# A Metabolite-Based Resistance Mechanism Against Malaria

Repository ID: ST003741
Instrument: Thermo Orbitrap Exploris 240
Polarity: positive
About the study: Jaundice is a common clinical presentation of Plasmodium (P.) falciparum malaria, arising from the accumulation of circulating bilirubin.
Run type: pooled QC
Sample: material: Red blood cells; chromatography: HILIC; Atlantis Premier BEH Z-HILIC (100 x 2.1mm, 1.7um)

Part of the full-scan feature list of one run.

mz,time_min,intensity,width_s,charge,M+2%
249.9910,7.15,4.2e4,11,-,-
282.0015,7.15,3.9e4,10,-,-
278.1164,7.16,1.4e5,9,-,-
287.0531,7.16,1.0e5,7,-,-
260.0196,7.16,7.6e4,10,-,-
139.9877,7.16,6.6e4,76,-,-
309.0351,7.16,4.8e4,8,-,-
292.0699,7.16,3.6e4,8,-,-
116.0683,7.18,4.1e5,5,-,-
601.3180,7.18,1.2e5,6,1,-
294.1544,7.18,6.7e4,24,-,-
276.1437,7.18,6.6e4,7,-,-
263.0821,7.18,4.0e4,7,-,-
316.0722,7.18,3.7e4,6,-,-
176.1278,7.19,2.1e5,9,-,-
203.2226,7.19,2.0e5,9,-,-
255.0972,7.19,1.9e5,11,1,-
225.1263,7.19,5.9e4,58,-,-
263.1362,7.19,4.2e4,19,-,-
132.1017,7.21,3.4e5,7,-,-
241.1614,7.21,7.1e4,16,-,-
228.1590,7.21,4.5e4,10,-,-
113.1071,7.22,3.3e5,24,1,-
163.1155,7.22,1.8e5,3,-,-
134.1173,7.22,3.8e4,25,-,-
375.3211,7.24,1.0e5,13,1,-
272.2328,7.24,3.9e4,17,-,-
215.1249,7.24,3.7e4,19,-,-
100.1119,7.26,1.3e5,110,-,-
241.1624,7.26,7.2e4,23,-,-
185.9883,7.26,4.0e4,6,-,-
130.1588,7.27,4.5e5,8,1,-
170.1173,7.29,3.0e5,7,1,-
144.1381,7.29,5.7e4,41,-,-
195.1225,7.30,3.2e5,21,-,-
115.1228,7.30,2.4e5,24,-,-
90.0911,7.30,1.4e5,53,-,-
284.2063,7.30,8.8e4,34,-,-
190.1434,7.30,8.4e4,6,-,-
226.0118,7.30,4.4e4,93,-,-
186.9807,7.32,2.2e5,8,-,-
162.1193,7.32,4.3e4,8,-,-
130.1588,7.33,4.5e5,8,-,-
162.1074,7.33,1.9e5,6,-,-
393.3385,7.33,9.3e4,10,-,-
69.0446,7.33,6.9e4,85,-,-
184.0941,7.35,2.7e5,6,1,-
240.1802,7.35,8.3e4,20,-,-
173.0781,7.35,7.7e4,17,-,-
118.1224,7.35,4.3e4,37,-,-
90.9764,7.35,3.6e4,31,-,-
88.0755,7.36,2.5e5,12,-,-
64.0156,7.36,2.4e5,22,-,-
255.0973,7.36,2.2e5,7,1,-
163.1094,7.36,1.2e5,8,-,-
217.1043,7.36,1.2e5,21,1,-
261.1304,7.36,6.6e4,31,-,-
117.1384,7.36,5.3e4,20,-,-
214.1435,7.38,7.2e4,8,-,-
165.0578,7.38,6.5e4,7,-,-
157.1334,7.38,5.5e4,24,-,-
236.1491,7.38,4.5e4,6,-,-
112.0948,7.39,7.1e4,78,-,-
219.0972,7.41,1.5e5,4,-,-
143.0813,7.41,4.3e4,9,-,-
215.1387,7.43,3.6e5,6,1,-
132.1017,7.43,3.2e5,5,-,-
182.1648,7.43,7.5e4,35,-,-
115.1228,7.44,2.5e5,12,1,-
186.9807,7.44,2.4e5,4,-,-
125.9376,7.44,1.3e5,7,-,-
143.1541,7.44,5.9e4,24,-,-
139.1228,7.46,1.9e5,82,-,-
114.0911,7.46,9.2e4,38,-,-
189.1231,7.46,6.2e4,12,-,-
127.9350,7.46,4.9e4,8,-,-
103.1228,7.46,4.7e4,25,-,-
130.1588,7.47,4.3e5,8,-,-
305.1478,7.47,3.3e5,4,-,-
72.0806,7.47,1.9e5,5,-,-
307.1432,7.47,1.3e5,3,-,-
184.1805,7.47,1.3e5,24,-,-
210.1962,7.47,6.1e4,41,-,-
229.1630,7.47,5.3e4,6,-,-
156.1493,7.47,4.1e4,31,-,-
122.9239,7.49,2.0e5,6,-,-
368.2191,7.49,1.5e5,12,1,-
248.0133,7.49,8.2e4,4,-,-
146.1650,7.49,6.8e4,7,-,-
258.8989,7.49,5.7e4,4,-,-
131.1177,7.49,5.7e4,214,-,-
116.1068,7.49,5.2e4,21,-,-
264.8439,7.49,4.6e4,3,-,-
188.1009,7.50,4.4e5,4,-,-
246.0160,7.50,2.0e5,6,-,-
230.1514,7.50,2.0e5,5,-,-
189.0520,7.50,1.4e5,9,-,-
246.1081,7.50,8.5e4,6,-,-
144.9819,7.50,8.3e4,10,-,-
266.1513,7.50,7.9e4,8,-,-
357.2395,7.50,6.9e4,10,-,-
371.2551,7.50,5.4e4,11,-,-
84.9123,7.50,4.5e4,7,-,-
242.0186,7.50,4.3e4,5,-,-
251.1362,7.50,4.0e4,4,-,-
233.0782,7.52,4.1e5,9,1,6
102.0911,7.52,2.5e5,5,-,-
140.9945,7.52,2.5e5,5,-,-
321.1305,7.52,1.8e5,12,-,-
124.9223,7.52,1.8e5,3,-,-
289.1407,7.52,8.8e4,11,-,-
85.0282,7.52,8.7e4,4,-,-
441.2608,7.52,4.6e4,5,-,-
279.1023,7.52,4.5e4,9,-,-
385.2709,7.52,4.1e4,9,-,-
202.1434,7.53,2.6e5,8,1,-
190.1434,7.53,2.4e5,5,1,-
165.0542,7.53,2.2e5,6,1,-
203.1386,7.53,1.2e5,5,-,-
284.0292,7.53,8.9e4,5,-,-
278.1077,7.53,7.0e4,31,-,-
241.1468,7.53,7.0e4,25,-,-
365.1565,7.53,6.9e4,18,1,-
315.1562,7.53,6.8e4,9,-,-
347.1825,7.55,7.4e4,12,-,-
136.0754,7.55,7.4e4,7,-,-
409.1826,7.55,5.1e4,10,-,-
171.0744,7.55,4.6e4,7,-,-
497.2351,7.55,4.4e4,10,-,-
325.0360,7.55,3.7e4,8,-,-
530.2810,7.56,2.8e5,7,1,-
156.0419,7.56,1.0e5,11,-,-
568.2368,7.56,7.9e4,8,-,-
459.3074,7.56,7.4e4,11,-,-
415.2812,7.56,7.3e4,11,1,-
533.3440,7.56,4.6e4,21,-,-
363.0713,7.56,4.4e4,5,-,-
453.2089,7.56,4.4e4,31,-,-
231.0988,7.56,3.8e4,10,-,-
257.9925,7.58,4.9e5,11,1,-
405.2242,7.58,4.6e4,24,-,-
302.9874,7.58,4.3e4,5,-,-
445.2918,7.59,6.3e4,9,-,-
397.8133,7.59,6.3e4,4,-,-
503.3335,7.59,6.0e4,21,1,-
401.2657,7.59,5.3e4,29,1,-
60.3037,7.61,1.1e5,5,-,-
271.8526,7.61,1.1e5,25,-,-
489.3180,7.61,5.1e4,26,-,-
473.3230,7.61,4.7e4,20,-,-
222.9402,7.62,2.1e5,5,-,-
260.8961,7.62,1.3e5,5,-,-
344.8572,7.62,8.2e4,5,-,-
428.8184,7.62,5.0e4,4,-,-
547.3595,7.62,4.9e4,21,-,-
224.9383,7.62,4.3e4,4,-,-
114.8936,7.62,3.8e4,18,-,-
264.0126,7.64,1.1e5,11,-,-
341.9537,7.64,9.5e4,10,-,-
259.9907,7.64,9.0e4,11,-,-
427.9129,7.64,4.3e4,11,-,-
300.0838,7.66,3.6e5,4,-,-
338.0396,7.66,1.9e5,4,-,-
270.8547,7.66,1.6e5,30,-,-
425.9150,7.66,1.1e5,12,-,-
509.8760,7.66,8.5e4,6,-,-
122.9194,7.66,7.1e4,9,-,-
290.8298,7.66,6.1e4,9,-,-
206.8938,7.66,5.5e4,8,-,-
356.8114,7.66,5.4e4,20,-,-
80.9928,7.66,4.2e4,14,-,-
230.0785,7.67,3.3e5,5,-,-
276.8709,7.67,1.1e5,24,-,-
438.7770,7.67,6.1e4,18,-,-
232.8103,7.67,5.3e4,13,-,-
206.8795,7.69,1.7e5,10,-,-
290.8606,7.69,1.2e5,10,-,-
292.8329,7.69,1.2e5,9,-,-
532.7016,7.69,8.4e4,11,-,-
612.7158,7.69,5.4e4,9,-,-
740.3476,7.69,5.2e4,3,-,-
616.6625,7.69,4.8e4,15,-,-
524.7350,7.69,3.8e4,19,-,-
481.7744,7.69,3.6e4,17,-,-
290.8360,7.70,3.7e5,9,-,-
290.8553,7.70,3.5e5,8,-,-
112.8955,7.70,2.8e5,15,-,-
182.0574,7.70,1.8e5,4,-,-
282.8154,7.70,1.6e5,10,-,-
526.7563,7.70,1.5e5,24,-,-
206.8906,7.70,1.5e5,10,-,-
144.1016,7.70,1.4e5,7,-,-
354.8159,7.70,1.2e5,26,-,-
881.5743,7.70,1.2e5,7,-,-
190.9116,7.70,1.1e5,27,-,-
610.7175,7.70,1.0e5,24,-,-
444.7933,7.70,7.4e4,26,-,-
360.8321,7.70,6.5e4,10,-,-
272.8499,7.70,4.9e4,26,-,-
357.8117,7.70,4.7e4,14,-,-
839.0938,7.70,4.6e4,7,2,-
522.7382,7.70,4.6e4,18,-,-
517.3492,7.70,4.1e4,22,-,-
284.8132,7.70,3.8e4,11,-,-
274.8729,7.72,4.9e5,24,-,-
714.6489,7.72,4.2e5,8,1,22
60.3037,7.72,3.8e5,8,-,-
798.6100,7.72,3.1e5,7,1,15
442.7953,7.72,2.2e5,24,-,-
280.8180,7.72,2.2e5,14,-,-
358.8340,7.72,2.0e5,26,-,-
882.5711,7.72,1.5e5,7,1,27
60.5257,7.72,1.5e5,7,-,-
292.8344,7.72,1.2e5,7,-,-
69.6328,7.72,1.2e5,8,-,-
86.0598,7.72,1.2e5,4,-,-
87.0438,7.72,1.1e5,5,-,-
836.5937,7.72,1.1e5,7,-,-
753.6319,7.72,7.1e4,7,-,-
754.6314,7.72,6.7e4,7,-,-
69.8548,7.72,5.6e4,7,-,-
796.1145,7.72,5.0e4,8,-,-
837.0953,7.72,4.0e4,9,-,-
210.8817,7.73,4.7e5,8,-,-
378.8041,7.73,3.9e5,9,-,-
126.9205,7.73,2.2e5,10,-,-
837.5933,7.73,1.8e5,7,1,28
72.7121,7.73,1.1e5,8,-,-
439.7749,7.73,8.4e4,17,-,-
292.8361,7.73,8.1e4,5,-,-
528.7544,7.73,7.8e4,24,-,-
450.7379,7.73,6.1e4,14,-,-
534.6992,7.73,5.5e4,15,-,-
78.9619,7.73,5.0e4,7,-,-
838.0947,7.73,4.5e4,13,-,-
366.7768,7.73,4.0e4,14,-,-
72.7114,7.73,3.6e4,10,-,-
81.9876,7.75,2.0e5,12,-,-
166.9504,7.75,9.7e4,13,-,-
114.8925,7.75,7.6e4,13,-,-
448.7403,7.75,7.6e4,18,-,-
880.0755,7.75,4.1e4,10,-,-
355.8137,7.76,1.7e5,25,-,-
364.7791,7.76,6.7e4,9,-,-
90.0547,7.81,2.0e5,60,-,-
778.6396,7.81,3.8e4,6,-,-
277.1043,7.83,5.1e5,19,-,-
214.0837,7.83,2.9e5,7,1,7
694.6787,7.83,7.1e4,19,-,-
289.1407,7.83,7.0e4,17,-,-
176.1226,7.83,4.3e4,8,-,-
696.6768,7.83,3.8e4,15,-,-
523.7360,7.83,3.7e4,24,-,-
233.0782,7.84,4.7e5,20,1,6
132.1017,7.84,4.1e5,41,-,-
279.1101,7.84,6.8e4,12,-,-
156.0419,7.86,1.5e5,17,-,-
129.1384,7.86,4.4e4,30,-,-
211.0840,7.86,4.2e4,22,-,-
371.2552,7.87,5.4e4,19,-,-
426.8214,7.87,4.3e4,15,-,-
190.1435,7.89,8.7e4,9,-,-
253.2635,7.89,5.2e4,33,-,-
155.0215,7.89,4.1e4,18,-,-
510.7826,7.89,4.0e4,12,-,-
256.0812,7.90,8.8e4,7,-,-
202.1435,7.90,8.4e4,16,-,-
103.0388,7.90,6.9e4,8,-,-
195.1226,7.92,1.8e5,8,-,-
266.1513,7.92,1.0e5,27,-,-
210.0888,7.92,9.4e4,20,-,-
198.0636,7.92,7.5e4,28,-,-
189.0521,7.93,2.1e5,28,1,-
136.0615,7.93,7.3e4,137,-,-
231.0990,7.93,6.4e4,22,-,-
267.1103,7.93,4.3e4,15,-,-
162.1158,7.93,4.2e4,6,-,-
116.0704,7.95,1.7e5,46,-,-
264.8441,7.95,5.9e4,19,-,-
342.8602,7.95,3.9e4,18,-,-
130.1588,7.97,4.3e5,12,-,-
315.1564,7.97,7.9e4,22,-,-
339.8399,7.97,4.9e4,22,-,-
338.8420,7.97,4.5e4,21,-,-
409.2709,7.97,4.1e4,27,-,-
368.2192,7.98,2.5e5,29,-,-
182.0575,7.98,1.3e5,12,-,-
97.0758,7.98,8.9e4,32,-,-
87.0915,7.98,3.6e4,32,-,-
309.1408,8.00,5.3e4,24,-,-
308.1470,8.01,4.2e4,25,-,-
230.0786,8.03,4.8e5,7,1,7
616.1756,8.03,1.0e5,31,1,-
166.0858,8.03,4.5e4,4,-,-
258.8990,8.04,7.4e4,21,-,-
214.1046,8.04,4.0e4,8,-,-
196.1805,8.06,8.5e4,6,-,-
160.1806,8.06,5.6e4,30,-,-
259.1423,8.07,5.0e4,23,-,-
146.1173,8.09,6.5e4,32,-,-
186.9864,8.09,5.0e4,29,-,-
166.0859,8.09,4.4e4,6,-,-
125.1071,8.09,3.9e4,32,-,-
408.3678,8.09,3.9e4,31,-,-
73.0759,8.09,3.6e4,29,-,-
190.9792,8.10,5.5e4,28,-,-
246.1081,8.12,3.8e4,13,-,-
324.0774,8.13,8.2e4,8,-,-
287.0804,8.13,5.9e4,31,-,-
309.2267,8.13,4.0e4,32,-,-
293.0630,8.15,2.4e5,6,1,-
260.1060,8.15,1.2e5,11,1,-
225.1264,8.15,6.5e4,29,-,-
139.9877,8.15,5.6e4,29,-,-
185.9885,8.15,3.9e4,30,-,-
140.9955,8.18,5.9e4,27,-,-
369.2225,8.18,5.3e4,29,-,-
263.0823,8.20,4.5e5,9,1,5
306.1455,8.20,7.3e4,9,-,-
144.1381,8.20,5.6e4,32,-,-
231.1700,8.21,8.5e4,13,1,-
159.1490,8.21,5.2e4,31,-,-
345.1304,8.21,4.1e4,11,-,-
143.9587,8.21,4.0e4,30,-,-
198.0524,8.21,3.8e4,9,-,-
186.9807,8.23,2.4e5,30,-,-
214.0837,8.23,1.5e5,6,-,-
198.1098,8.23,9.1e4,6,-,-
178.1321,8.23,5.1e4,7,-,-
131.1622,8.23,4.7e4,31,-,-
166.0859,8.23,4.6e4,18,-,-
176.1237,8.23,4.4e4,7,-,-
146.1650,8.24,1.8e5,28,-,-
300.2013,8.24,9.8e4,31,1,-
173.0782,8.24,6.5e4,14,-,-
176.1227,8.24,5.8e4,7,-,-
240.1803,8.24,5.4e4,17,-,-
284.2064,8.24,4.9e4,18,-,-
468.3888,8.24,4.5e4,30,-,-
226.0118,8.24,4.4e4,30,-,-
182.0897,8.24,4.2e4,9,-,-
214.2526,8.24,4.1e4,32,-,-
275.0084,8.24,3.7e4,8,-,-
90.9764,8.24,3.6e4,20,-,-
64.0156,8.26,2.1e5,26,-,-
144.9566,8.26,1.2e5,30,-,-
103.1228,8.26,8.4e4,29,-,-
117.1384,8.26,7.4e4,29,-,-
210.1962,8.26,6.4e4,32,-,-
424.3627,8.26,5.3e4,28,-,-
162.9672,8.26,4.2e4,28,-,-
89.1071,8.26,4.2e4,24,-,-
130.1588,8.27,5.0e5,20,-,-
115.1228,8.27,3.2e5,30,-,-
184.1805,8.27,1.6e5,31,-,-
100.1119,8.27,1.3e5,32,-,-
114.0911,8.27,1.2e5,32,-,-
217.1043,8.27,1.0e5,17,-,-
374.3008,8.27,6.7e4,13,-,-
143.1541,8.27,6.6e4,32,-,-
167.0126,8.27,6.5e4,30,-,-
251.1850,8.27,6.2e4,31,-,-
156.1493,8.27,5.7e4,28,-,-
380.3366,8.27,4.7e4,31,-,-
186.2213,8.27,4.7e4,28,-,-
494.8105,8.27,4.5e4,23,-,-
134.1174,8.27,4.1e4,26,-,-
185.1646,8.27,3.8e4,32,-,-
113.1071,8.29,3.6e5,41,-,-
132.1017,8.29,3.4e5,39,-,-
239.1486,8.29,2.9e5,29,-,-
195.1226,8.29,2.4e5,23,1,-
261.1442,8.29,1.7e5,16,1,-
375.3212,8.29,1.5e5,3,-,-
90.0911,8.29,1.2e5,39,-,-
182.1649,8.29,1.2e5,31,-,-
256.1751,8.29,1.1e5,29,1,-
172.1330,8.29,1.0e5,30,-,-
440.2497,8.29,1.0e5,15,-,-
228.1955,8.29,9.5e4,29,1,-
122.0810,8.29,9.0e4,5,-,-
393.3386,8.29,8.8e4,4,1,-
170.1174,8.29,8.4e4,5,-,-
96.9216,8.29,8.3e4,5,-,-
157.1333,8.29,8.3e4,31,-,-
188.1278,8.29,8.0e4,32,-,-
168.0686,8.29,7.7e4,17,-,-
189.1231,8.29,7.4e4,4,-,-
261.1305,8.29,7.1e4,11,-,-
204.1227,8.29,6.1e4,32,-,-
438.3783,8.29,5.9e4,31,1,-
344.2274,8.29,5.7e4,32,-,-
394.3522,8.29,5.7e4,30,-,-
310.1393,8.29,5.6e4,10,-,-
216.9808,8.29,5.1e4,11,-,-
482.4044,8.29,4.9e4,32,-,-
388.2536,8.29,4.8e4,30,-,-
336.3104,8.29,3.9e4,28,-,-
127.0500,8.29,3.9e4,4,-,-
432.2796,8.29,3.8e4,32,-,-
